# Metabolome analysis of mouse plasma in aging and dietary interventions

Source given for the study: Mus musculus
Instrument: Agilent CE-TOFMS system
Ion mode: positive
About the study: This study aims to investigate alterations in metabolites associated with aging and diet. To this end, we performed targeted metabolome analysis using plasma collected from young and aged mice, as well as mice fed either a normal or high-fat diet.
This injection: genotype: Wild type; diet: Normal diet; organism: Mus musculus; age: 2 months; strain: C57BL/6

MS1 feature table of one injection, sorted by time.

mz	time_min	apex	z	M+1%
197.224	33.88	2.2e3	-	-
68.018	33.91	4.2e3	-	-
197.229	33.91	2.3e3	-	-
162.991	33.92	4.0e3	-	-
179.029	33.92	3.2e3	-	-
182.038	33.92	2.5e3	-	-
116.986	33.93	5.2e3	-	-
84.962	33.94	2.8e3	-	-
84.073	33.94	2.3e3	-	-
107.073	33.95	4.0e3	-	-
66.808	33.98	3.8e3	-	-
66.437	33.99	5.7e3	-	-
101.009	33.99	2.2e3	-	-
129.029	34.01	7.7e3	-	-
66.889	34.01	3.2e3	-	-
377.330	34.01	3.2e3	-	-
64.877	34.01	2.2e3	-	-
97.202	34.02	2.5e3	-	-
66.502	34.03	5.4e3	-	-
68.072	34.03	2.6e3	-	-
66.521	34.04	5.0e3	-	-
66.230	34.05	8.9e3	-	-
64.784	34.05	2.2e3	-	-
66.343	34.07	6.5e3	-	-
297.245	34.08	2.4e3	-	-
122.059	34.09	2.5e3	-	-
129.033	34.11	8.0e3	-	-
66.615	34.11	4.7e3	-	-
66.681	34.11	4.3e3	-	-
93.051	34.12	3.3e3	-	-
51.106	34.12	2.3e3	-	-
66.728	34.13	4.2e3	-	-
66.747	34.13	3.9e3	-	-
182.038	34.13	2.8e3	-	-
66.785	34.16	3.6e3	-	-
165.015	34.16	2.6e3	-	-
297.239	34.17	2.7e3	-	-
135.028	34.18	3.3e3	-	-
87.081	34.19	3.0e3	-	-
101.013	34.19	2.3e3	-	-
66.587	34.22	4.7e3	-	-
182.033	34.23	3.3e3	-	-
425.220	34.24	6.6e3	-	-
165.008	34.24	2.7e3	-	-
425.212	34.26	6.3e3	-	-
165.015	34.28	2.5e3	-	-
267.235	34.28	2.4e3	-	-
67.332	34.29	2.7e3	-	-
75.081	34.31	6.3e3	-	-
66.926	34.31	3.4e3	-	-
129.029	34.32	8.5e3	-	-
64.018	34.32	3.2e3	-	-
66.230	34.34	7.9e3	-	-
97.170	34.34	4.3e3	-	-
153.031	34.36	7.4e3	-	-
162.991	34.37	4.7e3	-	-
84.960	34.37	2.7e3	-	-
116.996	34.38	4.9e3	-	-
135.028	34.42	3.4e3	-	-
66.903	34.43	3.2e3	-	-
165.008	34.43	2.8e3	-	-
66.747	34.44	4.0e3	-	-
64.942	34.44	2.3e3	-	-
425.213	34.45	6.5e3	1	29
66.879	34.46	3.5e3	-	-
203.073	34.46	2.2e3	-	-
135.024	34.47	3.5e3	-	-
66.390	34.48	5.7e3	-	-
64.976	34.49	2.8e3	-	-
67.323	34.51	2.7e3	-	-
68.019	34.52	4.2e3	-	-
457.346	34.52	2.4e3	-	-
67.025	34.53	3.2e3	-	-
197.224	34.56	2.2e3	-	-
179.036	34.57	2.5e3	-	-
195.025	34.57	2.4e3	-	-
66.314	34.58	6.7e3	-	-
116.991	34.59	4.5e3	-	-
107.073	34.61	3.1e3	-	-
66.024	34.62	8.2e3	-	-
66.503	34.63	5.1e3	-	-
66.427	34.64	5.5e3	-	-
385.298	34.65	2.3e3	-	-
177.019	34.66	2.7e3	-	-
87.084	34.66	2.3e3	-	-
101.030	34.66	2.2e3	-	-
101.010	34.67	2.2e3	-	-
66.366	34.68	5.9e3	-	-
195.134	34.68	5.3e3	-	-
66.455	34.68	5.3e3	-	-
68.076	34.68	2.7e3	-	-
84.077	34.68	2.2e3	-	-
66.530	34.72	5.1e3	-	-
66.945	34.72	3.1e3	-	-
144.057	34.72	2.4e3	-	-
84.963	34.72	2.2e3	-	-
68.024	34.73	3.9e3	-	-
182.038	34.73	2.3e3	-	-
97.171	34.74	5.3e3	-	-
161.054	34.74	3.4e3	-	-
